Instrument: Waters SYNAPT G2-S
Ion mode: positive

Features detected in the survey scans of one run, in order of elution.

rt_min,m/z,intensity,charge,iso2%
0.43,341.030,4.5e2,-,-
0.62,152.071,1.3e3,-,-
0.71,142.950,1.1e3,-,-
0.77,158.093,1.5e3,-,-
0.77,233.089,1.5e3,-,-
0.77,118.062,1.1e3,-,-
0.77,218.989,1.1e3,-,-
0.77,200.127,7.9e2,-,-
0.85,186.022,1.8e3,-,-
0.85,136.063,1.7e3,-,-
0.85,187.109,1.5e3,-,-
0.85,258.981,1.3e3,-,-
0.85,250.039,9.7e2,-,-
0.85,248.113,9.0e2,-,-
0.85,169.061,7.2e2,-,-
0.90,404.997,1.7e3,-,-
0.90,299.934,1.6e3,-,-
0.90,347.977,1.3e3,-,-
0.90,284.075,1.2e3,-,-
0.90,341.032,5.2e2,-,-
0.98,124.051,1.6e3,-,-
0.98,223.939,1.6e3,-,-
0.98,261.989,1.4e3,-,-
0.98,173.962,1.3e3,-,-
0.98,145.967,1.2e3,-,-
0.98,245.150,1.1e3,-,-
0.98,101.977,9.4e2,-,-
0.98,242.983,9.3e2,-,-
0.98,131.951,6.4e2,-,-
0.98,140.988,4.8e2,-,-
1.04,202.119,1.8e3,-,-
1.04,258.061,1.2e3,-,-
1.04,229.033,1.0e3,-,-
1.04,162.057,1.0e3,-,-
1.04,180.103,1.0e3,-,-
1.04,124.992,9.6e2,-,-
1.04,227.140,8.8e2,-,-
1.04,155.951,6.4e2,-,-
1.04,171.150,5.8e2,-,-
1.04,177.958,4.9e2,-,-
1.10,261.083,1.8e3,-,-
1.10,274.104,1.8e3,-,-
1.10,171.114,1.7e3,-,-
1.10,195.111,1.7e3,-,-
1.10,143.035,1.6e3,-,-
1.10,122.026,1.5e3,-,-
1.10,129.103,1.5e3,-,-
1.10,197.006,1.5e3,-,-
1.10,366.041,1.2e3,-,-
1.10,308.085,8.9e2,-,-
1.10,309.083,8.0e2,-,-
1.10,156.988,7.3e2,-,-
1.10,275.125,5.8e2,-,-
1.10,311.037,5.8e2,-,-
1.10,207.064,4.5e2,-,-
1.18,366.178,1.7e3,-,-
1.18,194.118,1.2e3,-,-
1.18,294.100,1.1e3,-,-
1.18,281.076,1.1e3,-,-
1.18,357.105,1.0e3,-,-
1.18,270.110,9.4e2,-,-
1.18,274.166,9.4e2,-,-
1.18,313.082,8.6e2,-,-
1.18,215.972,6.1e2,-,-
1.18,176.035,3.4e2,-,-
1.18,195.930,2.7e2,-,-
1.24,169.098,1.5e3,-,-
1.24,171.063,1.4e3,-,-
1.24,153.055,1.3e3,-,-
1.24,272.112,1.3e3,-,-
1.24,264.976,1.1e3,-,-
1.24,379.087,9.5e2,-,-
1.24,211.108,8.5e2,-,-
1.24,243.171,7.5e2,-,-
1.24,375.188,5.4e2,-,-
1.32,149.024,1.5e3,-,-
1.32,267.078,1.4e3,-,-
1.32,300.051,1.0e3,-,-
1.32,170.998,1.0e3,-,-
1.32,313.024,9.5e2,-,-
1.32,238.961,8.0e2,-,-
1.32,108.045,6.2e2,-,-
1.32,243.084,5.1e2,-,-
1.37,165.016,1.6e3,-,-
1.37,185.043,1.6e3,-,-
1.37,167.032,1.5e3,-,-
1.37,199.059,1.5e3,-,-
1.37,185.093,1.0e3,-,-
1.37,197.962,9.7e2,-,-
1.37,331.070,8.5e2,-,-
1.37,164.930,6.4e2,-,-
1.37,301.054,5.7e2,-,-
1.37,259.075,5.6e2,-,-
1.37,194.939,4.3e2,-,-
1.37,155.001,4.2e2,-,-
1.37,257.982,3.9e2,-,-
1.45,187.058,1.7e3,-,-
1.45,140.083,1.7e3,-,-
1.45,189.044,1.4e3,-,-
1.45,186.057,1.0e3,-,-
